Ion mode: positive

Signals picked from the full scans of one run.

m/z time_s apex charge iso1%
384.838 270 1.2e1 - -
142.990 271 2.6e1 - -
158.004 271 1.4e1 - -
110.977 271 1.1e1 - -
187.925 272 2.2e1 - -
439.240 273 3.0e1 - -
149.938 273 1.7e1 - -
119.961 274 1.8e1 - -
124.956 274 1.3e1 - -
548.066 278 2.9e1 - -
1170.016 280 2.7e1 - -
129.054 282 4.0e1 - -
578.075 282 2.4e1 - -
112.017 283 2.2e1 - -
187.926 283 2.0e1 - -
100.461 283 7.6e0 - -
185.983 285 1.8e1 - -
153.957 285 1.4e1 - -
112.957 286 1.7e1 - -
184.923 286 1.6e1 - -
118.961 287 1.0e1 - -
153.127 287 8.8e0 - -
595.155 288 3.5e1 - -
185.927 288 1.3e1 - -
103.963 288 9.1e0 - -
147.043 290 2.2e1 - -
126.967 290 2.0e1 - -
302.851 290 1.4e1 - -
459.124 290 1.3e1 - -
211.432 290 7.9e0 - -
537.206 292 1.2e1 - -
182.960 293 2.7e1 - -
108.514 293 1.4e1 - -
530.250 295 4.0e1 - -
477.034 295 2.8e1 - -
232.969 295 2.3e1 - -
514.249 296 4.3e1 - -
625.170 296 3.9e1 - -
595.169 296 3.3e1 - -
497.251 296 2.9e1 - -
